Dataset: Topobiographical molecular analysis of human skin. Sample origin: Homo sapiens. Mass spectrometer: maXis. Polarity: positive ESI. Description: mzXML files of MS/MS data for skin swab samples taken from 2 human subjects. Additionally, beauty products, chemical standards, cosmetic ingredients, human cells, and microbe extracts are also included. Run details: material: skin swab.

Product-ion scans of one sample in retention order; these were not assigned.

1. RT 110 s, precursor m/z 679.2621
150.070=7, 208.242=7, 266.196=7, 335.158=8, 337.103=51, 338.105=15, 339.104=9, 358.849=7, 365.134=100, 366.139=31, 367.137=9, 430.124=8, 607.213=8, 676.805=8

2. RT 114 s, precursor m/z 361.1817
105.033=54, 106.034=13, 149.061=18, 151.120=9, 163.074=100, 164.080=15, 211.151=9, 232.077=9, 233.202=9, 278.196=9, 295.196=13, 326.224=16, 341.184=9, 359.207=9

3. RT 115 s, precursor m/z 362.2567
103.885=10, 105.033=58, 106.035=14, 163.075=100, 164.078=16, 167.067=11, 181.040=9, 203.064=9, 221.112=11, 251.204=16, 261.307=11, 262.095=10, 297.078=10, 308.216=16

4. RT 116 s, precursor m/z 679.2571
316.117=7, 337.106=37, 338.108=10, 339.108=13, 365.134=100, 366.138=21, 455.236=7, 491.231=7, 494.189=8, 551.682=9, 565.934=8, 652.620=7, 674.563=7, 676.206=8

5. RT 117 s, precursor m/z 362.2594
95.086=15, 105.033=74, 106.038=12, 125.094=11, 149.136=12, 163.076=100, 164.079=26, 165.080=15, 173.134=11, 228.179=11, 283.139=16, 284.188=11, 326.234=30, 329.175=12

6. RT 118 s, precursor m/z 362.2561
80.939=17, 105.034=32, 117.979=16, 163.073=100, 164.081=23, 173.126=15, 181.045=24, 199.170=16, 221.124=15, 251.088=16, 281.082=17, 302.139=17, 305.225=15, 327.235=15

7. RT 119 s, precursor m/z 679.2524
309.223=4, 337.104=42, 338.107=12, 339.113=6, 341.162=6, 347.074=4, 363.288=4, 365.134=100, 366.141=10, 372.161=4, 503.225=5, 639.967=6, 653.194=4, 677.310=6

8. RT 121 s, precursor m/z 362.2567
105.034=26, 157.016=8, 163.076=100, 167.072=11, 171.875=7, 203.124=7, 215.184=8, 232.112=7, 240.160=7, 251.197=11, 258.176=8, 280.233=9, 309.128=7, 326.230=17

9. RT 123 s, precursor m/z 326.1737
98.977=16, 115.872=18, 117.093=16, 194.073=16, 201.100=16, 237.113=15, 241.082=15, 280.164=100, 281.170=18, 282.181=29, 285.276=39, 297.085=17, 299.125=17, 303.809=20

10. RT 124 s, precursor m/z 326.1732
107.087=7, 110.071=11, 133.089=7, 175.130=6, 215.061=8, 222.199=6, 280.165=70, 282.180=6, 285.276=23, 305.159=6, 308.143=8, 309.191=8, 324.143=12, 326.169=100

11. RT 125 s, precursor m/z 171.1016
93.036=4, 96.054=4, 111.047=4, 111.070=4, 118.085=4, 132.046=4, 141.054=9, 144.035=4, 147.051=4, 153.091=4, 155.029=4, 155.100=4, 169.048=18, 171.099=100

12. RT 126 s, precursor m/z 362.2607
105.034=36, 155.070=12, 163.075=100, 164.076=25, 167.107=14, 205.121=12, 251.200=26, 258.160=18, 280.230=17, 299.111=12, 308.224=13, 324.204=13, 326.237=24, 344.261=12

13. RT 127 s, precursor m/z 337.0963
120.079=100, 149.061=69, 151.073=79, 162.038=79, 162.092=69, 219.154=69, 221.050=69, 236.006=69, 255.099=69, 262.150=76, 294.183=90, 296.167=72, 301.133=72, 313.148=69

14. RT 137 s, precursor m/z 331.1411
136.073=7, 149.060=100, 150.063=16, 179.094=7, 203.145=6, 205.070=6, 205.155=9, 219.133=9, 230.135=8, 234.155=6, 237.151=6, 296.186=9, 298.200=8, 329.153=9

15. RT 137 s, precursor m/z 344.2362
105.033=40, 125.120=11, 133.087=50, 149.132=10, 163.074=100, 164.080=16, 177.113=13, 182.063=10, 195.122=10, 247.125=14, 249.193=10, 270.169=13, 307.100=12, 327.202=45

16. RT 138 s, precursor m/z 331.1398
105.033=23, 136.078=7, 141.061=6, 149.059=100, 150.062=16, 159.074=7, 167.073=7, 203.147=7, 205.157=6, 230.139=8, 239.166=7, 294.165=8, 298.195=11, 329.219=6

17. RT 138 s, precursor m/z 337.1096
95.086=100, 111.072=75, 115.077=75, 140.961=86, 143.116=75, 161.106=93, 206.162=71, 219.062=79, 223.175=86, 233.207=71, 243.143=89, 251.962=71, 317.214=75, 319.165=89

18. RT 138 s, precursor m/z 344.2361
103.127=7, 105.033=22, 106.039=7, 107.087=7, 122.038=7, 137.130=7, 163.076=100, 164.081=14, 181.052=11, 211.078=9, 251.202=13, 297.057=10, 309.110=7, 327.196=15

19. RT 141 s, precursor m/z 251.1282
93.070=6, 99.045=7, 141.115=7, 142.996=6, 155.978=7, 167.106=6, 179.110=6, 185.137=6, 209.136=6, 216.062=6, 231.930=6, 233.077=6, 237.119=7, 251.125=100

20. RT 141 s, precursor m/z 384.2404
137.056=40, 159.075=35, 164.115=37, 207.142=65, 222.074=37, 250.087=38, 258.068=35, 285.097=60, 307.191=38, 328.100=40, 340.923=43, 341.187=38, 363.743=45, 382.212=100

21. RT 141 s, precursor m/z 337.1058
97.031=6, 103.056=5, 124.017=4, 147.048=5, 153.067=4, 162.104=5, 231.124=5, 254.071=5, 261.066=5, 299.202=8, 319.144=5, 335.141=9, 335.185=5, 337.104=100

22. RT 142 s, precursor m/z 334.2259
120.078=8, 149.059=100, 150.062=11, 187.147=14, 203.140=8, 205.153=13, 214.145=11, 223.166=14, 230.147=12, 252.193=10, 280.188=16, 296.186=13, 298.200=38, 299.204=11

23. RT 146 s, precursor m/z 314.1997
105.032=21, 149.059=100, 150.068=19, 157.133=15, 165.125=11, 175.149=17, 185.129=14, 201.131=19, 203.142=9, 221.156=10, 222.158=13, 237.150=10, 239.165=14, 240.160=13

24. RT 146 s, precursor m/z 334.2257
105.031=23, 131.084=15, 142.049=12, 149.060=100, 150.064=16, 163.110=11, 187.147=26, 205.157=13, 223.169=20, 260.097=17, 280.185=18, 298.203=48, 299.213=15, 316.215=15

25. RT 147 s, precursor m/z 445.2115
107.040=12, 129.068=24, 172.091=11, 234.113=13, 235.133=12, 247.133=19, 265.143=100, 266.151=20, 267.153=14, 320.164=11, 358.205=12, 382.131=12, 400.209=14, 433.210=11

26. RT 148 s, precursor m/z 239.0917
105.066=6, 123.083=15, 129.097=7, 133.097=7, 147.104=7, 149.093=7, 157.103=7, 163.080=7, 163.113=7, 167.077=7, 188.082=7, 201.106=7, 237.109=11, 239.089=100

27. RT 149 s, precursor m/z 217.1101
111.042=17, 128.060=7, 135.084=8, 147.048=8, 155.071=63, 156.070=7, 159.065=8, 165.039=7, 173.081=84, 174.081=11, 174.103=7, 180.003=7, 199.099=13, 217.106=100

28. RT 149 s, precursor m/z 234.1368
105.070=5, 111.042=8, 129.056=6, 144.086=4, 155.069=9, 173.081=20, 174.081=6, 199.097=8, 199.125=4, 200.134=4, 214.097=5, 217.107=100, 218.110=15, 219.110=6

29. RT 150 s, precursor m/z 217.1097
83.038=7, 101.059=17, 111.045=41, 111.079=7, 138.061=7, 139.077=7, 141.151=8, 155.070=71, 156.069=12, 162.054=8, 168.033=8, 173.080=100, 174.087=12, 217.108=77

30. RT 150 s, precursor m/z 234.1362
111.044=11, 126.065=5, 136.905=5, 150.061=5, 151.120=5, 153.086=5, 155.071=20, 173.080=32, 181.080=5, 199.096=21, 201.072=5, 210.092=5, 217.107=100, 218.112=8

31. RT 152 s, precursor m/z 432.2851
121.105=7, 133.087=36, 177.110=27, 205.090=7, 221.134=16, 277.113=11, 290.100=8, 306.216=7, 310.194=9, 327.199=11, 328.204=11, 415.252=100, 416.256=22, 430.158=10

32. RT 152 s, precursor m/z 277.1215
76.106=8, 103.051=14, 120.080=100, 131.079=8, 166.087=21, 173.077=10, 177.130=9, 177.170=9, 217.113=8, 223.098=9, 231.112=50, 232.115=11, 255.172=9, 257.247=9

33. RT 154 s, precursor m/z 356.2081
105.034=10, 141.113=5, 149.102=6, 196.062=6, 197.077=8, 200.176=6, 211.110=6, 261.089=6, 320.128=8, 336.171=6, 338.147=6, 339.650=7, 354.186=100, 356.204=79

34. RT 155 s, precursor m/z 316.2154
105.034=18, 105.070=13, 119.086=15, 149.060=100, 185.131=18, 187.155=14, 189.169=13, 207.173=16, 221.152=14, 223.170=14, 239.163=12, 282.204=36, 296.195=15, 300.120=15

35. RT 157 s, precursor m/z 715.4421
297.164=12, 350.126=8, 352.170=8, 354.190=100, 355.193=20, 356.203=19, 357.202=10, 382.225=12, 383.229=13, 384.232=46, 385.234=9, 386.132=9, 386.235=12, 400.201=21

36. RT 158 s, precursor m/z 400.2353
106.045=45, 151.000=40, 177.123=55, 213.044=43, 235.100=45, 239.089=43, 265.078=42, 270.139=66, 281.099=45, 322.167=47, 362.671=43, 383.156=60, 385.157=43, 398.213=100

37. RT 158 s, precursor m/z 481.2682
130.064=8, 137.055=12, 139.060=9, 181.048=13, 233.189=8, 239.089=13, 263.117=8, 264.095=8, 265.137=9, 267.154=33, 290.046=8, 297.150=8, 478.258=10, 481.261=100

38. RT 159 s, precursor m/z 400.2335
119.068=6, 131.016=6, 181.048=7, 186.131=6, 202.074=6, 209.124=6, 239.086=10, 299.207=7, 300.150=7, 311.096=7, 324.215=6, 343.232=6, 398.219=19, 400.228=100

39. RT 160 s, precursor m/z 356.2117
121.103=9, 128.896=8, 131.084=12, 141.113=9, 145.046=9, 155.066=8, 165.018=9, 219.177=16, 229.168=10, 239.162=18, 266.193=10, 281.739=8, 302.129=10, 354.188=100

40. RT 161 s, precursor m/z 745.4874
266.082=5, 268.098=6, 324.147=6, 336.175=6, 354.193=6, 376.138=5, 382.219=18, 383.220=8, 384.234=100, 385.237=24, 386.123=7, 400.203=6, 415.160=5, 416.173=13

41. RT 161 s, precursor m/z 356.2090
109.041=3, 247.166=4, 279.159=4, 281.170=4, 292.136=3, 296.167=4, 304.193=3, 313.052=3, 320.187=4, 322.198=4, 336.177=3, 340.130=3, 354.190=60, 356.204=100

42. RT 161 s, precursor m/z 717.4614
256.157=10, 344.242=11, 352.172=19, 354.190=37, 356.202=83, 357.211=23, 358.193=10, 360.236=10, 382.219=17, 384.234=100, 385.238=29, 386.110=10, 386.230=10, 400.199=19

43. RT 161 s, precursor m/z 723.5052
95.083=12, 216.176=13, 233.188=20, 251.199=25, 252.195=11, 326.230=45, 344.241=21, 356.197=11, 362.253=100, 363.256=28, 384.234=18, 385.242=16, 386.126=13, 388.134=16

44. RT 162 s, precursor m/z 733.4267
242.105=13, 270.131=11, 274.131=14, 282.137=12, 336.187=13, 354.194=17, 355.193=11, 356.203=18, 372.177=17, 388.141=12, 400.204=34, 400.230=100, 401.200=24, 401.236=25

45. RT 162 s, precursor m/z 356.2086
138.094=5, 139.063=5, 148.079=6, 247.167=6, 295.186=5, 304.190=6, 322.195=5, 335.216=5, 336.180=9, 337.174=7, 338.197=5, 340.211=5, 354.187=99, 356.204=100

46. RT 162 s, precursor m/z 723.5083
135.114=9, 251.202=12, 308.222=14, 324.221=9, 326.233=58, 344.242=27, 361.233=9, 362.254=100, 363.258=17, 365.135=9, 378.250=10, 384.234=13, 389.152=9, 721.349=9

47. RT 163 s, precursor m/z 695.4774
135.117=15, 256.155=16, 316.216=20, 318.226=16, 326.232=48, 332.202=24, 334.222=100, 344.246=16, 354.186=27, 362.252=77, 363.255=16, 381.106=16, 382.216=20, 384.235=21

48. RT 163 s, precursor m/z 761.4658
242.110=11, 270.129=15, 282.132=14, 322.196=11, 338.197=15, 354.195=14, 382.203=18, 384.235=35, 385.239=23, 398.210=28, 400.227=100, 401.230=32, 402.211=13, 759.433=14

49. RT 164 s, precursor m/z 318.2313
105.071=12, 109.101=21, 119.084=11, 133.099=14, 189.162=38, 207.175=100, 223.170=17, 241.180=16, 252.190=13, 264.199=14, 273.111=12, 282.205=63, 283.212=16, 300.218=20

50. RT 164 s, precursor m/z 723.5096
121.102=10, 240.161=10, 251.201=9, 308.220=9, 326.231=47, 327.237=12, 344.243=29, 345.249=9, 362.254=100, 363.251=13, 384.231=23, 385.246=8, 388.134=11, 400.199=11

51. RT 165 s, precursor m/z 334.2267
149.060=41, 187.148=35, 203.141=61, 205.158=54, 216.125=28, 221.153=65, 223.169=49, 230.139=27, 239.164=43, 278.173=31, 280.191=55, 296.185=56, 298.200=100, 316.213=55

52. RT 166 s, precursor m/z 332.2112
139.112=19, 149.059=28, 163.112=21, 193.157=19, 203.143=33, 216.125=35, 221.154=94, 222.158=22, 223.169=19, 230.136=38, 239.162=27, 278.175=46, 296.186=100, 298.199=23

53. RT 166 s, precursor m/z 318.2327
105.070=14, 150.063=11, 151.040=11, 187.150=14, 189.165=49, 198.146=11, 207.174=48, 208.176=11, 254.211=11, 280.180=11, 282.206=100, 283.210=21, 300.218=39, 301.165=10

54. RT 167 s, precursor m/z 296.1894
121.054=26, 139.049=100, 140.054=31, 147.117=34, 185.134=50, 187.145=40, 203.144=34, 205.161=56, 221.152=67, 223.165=40, 249.102=27, 250.186=28, 257.251=39, 277.154=34

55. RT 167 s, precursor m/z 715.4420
239.055=9, 270.130=8, 339.207=8, 354.187=84, 355.189=17, 356.198=13, 357.207=8, 362.262=11, 382.216=19, 384.236=100, 385.236=28, 386.121=9, 400.200=14, 401.199=11

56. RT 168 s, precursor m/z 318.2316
107.054=7, 121.103=10, 133.101=7, 186.112=7, 189.164=26, 207.172=46, 223.173=7, 236.196=12, 265.197=7, 273.110=8, 282.205=100, 283.208=13, 298.199=16, 300.216=19

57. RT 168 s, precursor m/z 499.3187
110.071=90, 119.083=21, 122.071=20, 153.056=34, 156.077=90, 181.050=100, 199.058=20, 325.092=17, 337.104=75, 338.108=44, 339.180=17, 343.096=33, 344.116=21, 481.304=16

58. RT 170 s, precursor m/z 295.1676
121.099=8, 139.052=10, 147.118=19, 161.098=10, 191.085=9, 205.156=19, 221.153=11, 223.174=11, 231.091=10, 240.155=10, 271.121=8, 278.176=11, 293.137=9, 295.163=100

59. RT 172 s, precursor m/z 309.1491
105.070=19, 126.978=20, 139.049=23, 189.125=37, 200.106=23, 228.097=25, 233.186=20, 242.148=23, 276.130=22, 289.149=23, 291.133=100, 292.141=43, 307.156=34, 307.222=23

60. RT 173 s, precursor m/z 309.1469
110.036=5, 121.040=6, 135.119=7, 139.056=6, 233.195=5, 237.156=5, 243.093=5, 247.109=4, 272.184=5, 291.135=18, 292.139=5, 294.165=5, 307.145=8, 309.144=100

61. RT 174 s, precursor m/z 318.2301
109.103=15, 123.119=10, 189.165=46, 207.174=45, 208.177=14, 223.168=16, 236.197=10, 240.158=8, 282.207=100, 283.210=13, 298.201=14, 299.203=9, 300.216=25, 301.215=8

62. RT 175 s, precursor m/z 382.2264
136.073=36, 181.048=35, 233.198=48, 248.138=100, 249.146=33, 250.185=32, 251.205=45, 308.217=38, 355.669=32, 360.165=31, 361.207=31, 363.161=39, 364.212=40, 380.208=89

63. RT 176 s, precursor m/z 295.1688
93.044=8, 105.069=5, 137.105=5, 139.050=6, 147.117=10, 167.122=5, 187.147=8, 192.103=5, 205.160=12, 221.154=8, 245.072=6, 250.182=8, 277.151=7, 295.165=100

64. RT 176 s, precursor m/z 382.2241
112.085=3, 115.054=3, 140.994=3, 155.971=3, 191.119=4, 211.043=4, 248.139=19, 249.142=4, 267.203=3, 269.210=6, 345.195=3, 353.232=3, 380.205=11, 382.219=100

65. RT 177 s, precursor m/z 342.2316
105.033=21, 105.069=12, 107.086=12, 163.074=75, 229.157=12, 231.176=18, 247.172=15, 249.187=23, 251.200=23, 254.174=35, 306.207=12, 324.215=24, 326.237=16, 340.208=100

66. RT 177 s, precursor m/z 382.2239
120.083=4, 150.063=5, 248.138=13, 249.141=6, 250.117=4, 280.220=4, 286.108=4, 287.158=4, 308.219=5, 326.241=4, 362.204=4, 364.208=4, 380.203=21, 382.220=100

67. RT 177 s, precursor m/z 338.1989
130.014=18, 144.083=20, 203.132=18, 210.071=18, 217.112=21, 247.172=24, 255.124=19, 264.158=18, 265.182=41, 294.708=19, 318.125=20, 320.179=100, 322.199=18, 336.172=56

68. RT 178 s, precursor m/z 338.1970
123.047=29, 135.124=27, 148.806=28, 184.926=27, 187.149=35, 244.120=26, 247.163=37, 253.156=27, 265.178=40, 281.052=29, 302.169=31, 320.184=38, 322.202=32, 336.178=100

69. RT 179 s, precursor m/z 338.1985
144.083=4, 155.108=3, 159.055=4, 181.120=3, 213.163=3, 216.050=4, 262.144=5, 265.174=10, 294.991=4, 302.168=3, 320.183=8, 322.156=4, 336.178=22, 338.194=100

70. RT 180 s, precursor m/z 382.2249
150.068=4, 151.069=3, 190.061=3, 202.110=3, 226.069=3, 248.140=24, 249.140=8, 309.205=3, 364.212=6, 366.269=3, 368.091=3, 380.169=4, 380.204=11, 382.220=100

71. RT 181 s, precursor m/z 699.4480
307.192=6, 326.231=4, 336.178=13, 338.194=19, 339.195=5, 340.211=6, 350.184=3, 368.192=4, 380.206=5, 381.182=3, 382.217=63, 383.221=16, 384.234=100, 385.238=29

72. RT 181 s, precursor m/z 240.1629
105.069=23, 107.084=16, 119.084=21, 123.117=14, 147.116=64, 148.117=11, 155.071=15, 163.074=17, 165.126=100, 166.131=16, 175.120=11, 193.083=10, 194.157=38, 240.161=42

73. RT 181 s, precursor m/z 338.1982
111.084=2, 120.077=2, 128.062=2, 200.086=2, 235.118=4, 261.140=4, 262.141=6, 284.144=2, 318.166=4, 319.166=3, 320.183=10, 321.185=7, 336.177=38, 338.194=100

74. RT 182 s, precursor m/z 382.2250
141.113=2, 175.041=2, 182.074=2, 238.106=2, 248.140=4, 266.089=2, 280.236=2, 299.052=2, 306.212=2, 307.190=2, 326.233=4, 364.209=2, 380.200=12, 382.220=100

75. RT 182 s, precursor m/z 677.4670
240.159=23, 280.188=16, 298.200=51, 308.220=15, 316.208=17, 318.227=23, 324.219=15, 326.231=55, 327.236=25, 337.105=15, 344.241=20, 362.254=100, 363.259=31, 365.136=16

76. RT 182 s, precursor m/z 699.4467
263.161=3, 298.207=4, 308.220=3, 309.202=4, 336.179=6, 338.193=23, 339.195=4, 340.210=4, 382.218=45, 383.223=13, 384.235=100, 385.237=16, 386.241=6, 696.438=4

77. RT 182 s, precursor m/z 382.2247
105.068=2, 196.101=1, 211.095=1, 235.115=1, 244.807=1, 280.150=1, 292.153=2, 308.217=2, 326.232=2, 327.234=2, 354.085=1, 363.200=2, 380.204=8, 382.219=100

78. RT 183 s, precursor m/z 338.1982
102.067=3, 111.043=3, 120.084=3, 142.090=3, 144.102=3, 179.039=3, 266.186=3, 318.162=4, 320.182=9, 321.187=7, 322.201=5, 336.179=24, 336.229=3, 338.194=100

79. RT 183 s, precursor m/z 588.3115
224.099=12, 238.111=13, 242.104=10, 256.119=12, 260.124=10, 265.135=10, 270.134=18, 308.162=10, 320.175=10, 338.200=12, 398.183=58, 399.189=18, 400.201=100, 401.204=34

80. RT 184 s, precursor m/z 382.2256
142.019=2, 215.139=2, 226.111=1, 251.197=3, 252.205=2, 275.189=2, 280.158=1, 282.132=2, 309.203=2, 326.231=3, 327.239=4, 344.243=1, 380.201=7, 382.220=100

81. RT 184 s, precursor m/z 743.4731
304.205=3, 307.187=4, 309.202=6, 326.236=4, 362.250=11, 364.199=4, 380.203=4, 382.219=96, 383.221=19, 384.234=100, 385.238=27, 386.234=3, 400.196=5, 741.423=3

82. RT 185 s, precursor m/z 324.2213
107.085=16, 109.100=19, 111.078=14, 133.099=16, 135.116=18, 139.111=14, 181.049=18, 215.175=15, 233.188=35, 249.184=40, 251.201=100, 280.227=28, 308.221=29, 324.218=28

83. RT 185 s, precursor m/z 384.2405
121.077=2, 199.145=2, 226.108=2, 251.203=2, 270.126=1, 282.217=2, 308.218=4, 326.232=2, 339.207=1, 364.211=2, 365.178=2, 381.194=2, 382.219=61, 384.236=100

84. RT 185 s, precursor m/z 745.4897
307.189=2, 309.203=6, 320.205=2, 364.251=2, 368.193=2, 380.204=3, 382.220=43, 383.223=16, 384.235=100, 385.144=4, 385.237=30, 386.239=4

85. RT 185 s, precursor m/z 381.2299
119.087=39, 214.143=32, 233.190=41, 278.142=35, 306.203=39, 307.193=38, 308.218=43, 309.201=54, 324.215=34, 326.233=93, 344.247=51, 362.250=100, 363.255=46, 373.720=39

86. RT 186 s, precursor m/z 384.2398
155.039=1, 166.090=1, 168.111=1, 257.101=2, 284.188=1, 308.218=2, 326.236=2, 361.214=1, 382.220=55, 384.235=100

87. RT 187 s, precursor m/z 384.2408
123.080=1, 159.080=1, 214.142=1, 251.200=1, 280.189=1, 280.224=1, 308.221=2, 309.206=1, 310.209=1, 326.230=1, 327.238=1, 382.219=26, 382.368=1, 384.235=100

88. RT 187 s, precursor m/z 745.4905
309.203=2, 362.255=2, 382.220=29, 383.223=8, 384.235=100, 385.238=21, 386.240=3

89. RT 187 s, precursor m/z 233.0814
105.070=4, 109.105=4, 117.089=3, 121.066=3, 121.095=3, 133.105=4, 139.056=3, 182.130=3, 183.089=3, 187.149=3, 203.104=3, 207.056=4, 217.109=9, 233.078=100

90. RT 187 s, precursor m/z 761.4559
224.095=9, 226.110=12, 242.107=13, 256.123=11, 336.182=15, 338.197=15, 354.194=21, 362.252=9, 398.184=20, 399.188=13, 400.202=100, 401.204=30, 759.429=16, 761.445=73

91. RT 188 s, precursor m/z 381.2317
224.087=23, 242.102=21, 251.202=20, 256.118=19, 278.139=24, 307.186=25, 308.224=22, 309.205=20, 324.225=24, 326.233=100, 336.185=21, 344.243=32, 362.252=77, 363.256=20
